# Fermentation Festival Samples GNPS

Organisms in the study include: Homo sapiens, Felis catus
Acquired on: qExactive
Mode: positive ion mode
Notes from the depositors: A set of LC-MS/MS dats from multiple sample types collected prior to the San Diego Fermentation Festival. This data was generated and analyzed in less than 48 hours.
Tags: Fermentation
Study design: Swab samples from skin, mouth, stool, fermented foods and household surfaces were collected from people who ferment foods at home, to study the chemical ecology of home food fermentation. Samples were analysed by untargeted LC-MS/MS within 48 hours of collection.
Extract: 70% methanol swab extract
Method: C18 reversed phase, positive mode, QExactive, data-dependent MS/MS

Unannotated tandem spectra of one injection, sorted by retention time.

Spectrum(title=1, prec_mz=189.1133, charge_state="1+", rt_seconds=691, peak_mz=[107.061, 118.949, 121.973, 148.087, 172.086, 189.113], I=[46, 2, 1, 63, 3, 100])

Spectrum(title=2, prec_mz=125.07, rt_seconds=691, peak_mz=[107.061, 108.056, 108.064, 125.071], I=[1, 1, 1, 100])

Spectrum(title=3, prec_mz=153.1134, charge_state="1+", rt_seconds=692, peak_mz=[100.014, 100.957, 101.012, 110.016, 111.968, 112.018, 115.964, 117.960, 118.960, 118.967, 129.979, 130.017, 133.975, 135.117, 135.970, 140.975, 153.113], I=[21, 4, 64, 6, 37, 9, 6, 100, 3, 16, 11, 4, 3, 3, 50, 21, 20])

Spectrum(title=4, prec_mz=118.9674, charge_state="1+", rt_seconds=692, peak_mz=[100.957, 101.116, 118.968], I=[9, 18, 100])

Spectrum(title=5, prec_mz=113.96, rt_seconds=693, peak_mz=[100.006, 104.954, 108.959, 113.964], I=[31, 1, 7, 100])

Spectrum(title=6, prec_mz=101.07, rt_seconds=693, peak_mz=[100.957, 101.071], I=[15, 100])

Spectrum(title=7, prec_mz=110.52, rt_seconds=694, peak_mz=[110.071], I=[100])

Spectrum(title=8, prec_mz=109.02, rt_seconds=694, peak_mz=[109.065, 109.076, 109.102], I=[14, 100, 40])

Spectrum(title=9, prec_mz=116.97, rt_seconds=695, peak_mz=[100.112, 113.964, 116.972], I=[4, 100, 42])

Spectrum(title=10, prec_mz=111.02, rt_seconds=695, peak_mz=[102.957, 108.518], I=[100, 99])

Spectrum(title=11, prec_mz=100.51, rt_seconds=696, peak_mz=[100.076, 100.112, 100.511, 100.957], I=[100, 5, 1, 9])

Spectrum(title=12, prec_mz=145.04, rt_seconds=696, peak_mz=[103.956, 104.009, 121.966, 122.019], I=[16, 5, 86, 100])

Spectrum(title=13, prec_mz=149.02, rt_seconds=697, peak_mz=[105.034, 107.906, 107.951, 111.044, 113.964, 121.028, 121.065, 121.967, 125.961, 130.966, 131.049, 149.023], I=[22, 1, 18, 1, 2, 16, 1, 5, 12, 34, 4, 100])

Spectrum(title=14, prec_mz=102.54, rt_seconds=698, peak_mz=[100.006], I=[100])

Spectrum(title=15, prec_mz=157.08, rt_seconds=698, peak_mz=[105.956, 113.964, 115.964, 116.972, 123.966, 126.955, 133.950, 133.976, 139.112, 144.966, 151.960, 157.083], I=[5, 7, 100, 3, 4, 31, 16, 13, 3, 12, 7, 36])

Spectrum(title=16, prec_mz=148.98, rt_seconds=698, peak_mz=[105.034, 107.951, 111.044, 113.964, 121.029, 121.966, 125.961, 130.966, 131.049, 148.977], I=[32, 38, 3, 4, 24, 6, 20, 75, 5, 100])

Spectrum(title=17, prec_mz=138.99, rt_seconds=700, peak_mz=[113.964, 114.971, 115.970, 116.972, 121.028, 121.040, 121.101, 131.974], I=[26, 5, 100, 36, 13, 4, 4, 6])

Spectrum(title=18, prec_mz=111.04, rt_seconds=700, peak_mz=[102.957, 106.015], I=[85, 100])

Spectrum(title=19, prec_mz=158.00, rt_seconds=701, peak_mz=[102.092, 106.992, 111.968, 125.003, 129.979, 158.003], I=[4, 80, 10, 100, 2, 4])

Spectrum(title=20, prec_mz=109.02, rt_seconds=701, peak_mz=[107.086], I=[100])

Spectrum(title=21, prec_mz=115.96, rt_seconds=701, peak_mz=[103.038, 113.964], I=[23, 100])

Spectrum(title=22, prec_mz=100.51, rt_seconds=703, peak_mz=[100.076, 100.113, 100.957, 100.989], I=[100, 1, 1, 1])

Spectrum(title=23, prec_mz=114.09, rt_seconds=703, peak_mz=[108.959, 114.092], I=[1, 100])

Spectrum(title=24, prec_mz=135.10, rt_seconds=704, peak_mz=[102.970, 107.049, 107.086, 113.964], I=[6, 43, 100, 6])

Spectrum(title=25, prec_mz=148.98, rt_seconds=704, peak_mz=[105.034, 107.951, 113.964, 115.970, 121.029, 121.966, 125.961, 130.966, 131.049, 138.986, 148.977], I=[35, 46, 2, 7, 18, 2, 27, 83, 5, 3, 100])

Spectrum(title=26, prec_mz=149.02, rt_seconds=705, peak_mz=[105.034, 107.951, 112.956, 113.964, 115.970, 121.029, 121.966, 125.961, 130.966, 131.049, 138.986, 149.023], I=[23, 28, 2, 2, 6, 15, 2, 18, 55, 3, 2, 100])

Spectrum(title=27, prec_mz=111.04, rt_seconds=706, peak_mz=[111.044, 111.056, 111.081, 111.092], I=[40, 6, 100, 24])

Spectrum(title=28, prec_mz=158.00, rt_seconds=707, peak_mz=[102.092, 106.992, 111.968, 125.003, 129.979, 139.982, 158.003], I=[4, 83, 13, 100, 3, 2, 5])

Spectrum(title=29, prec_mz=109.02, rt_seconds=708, peak_mz=[109.065, 109.076, 109.101], I=[29, 19, 100])

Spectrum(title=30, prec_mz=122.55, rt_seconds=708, peak_mz=[100.025, 105.034, 116.966, 117.966], I=[2, 5, 100, 45])
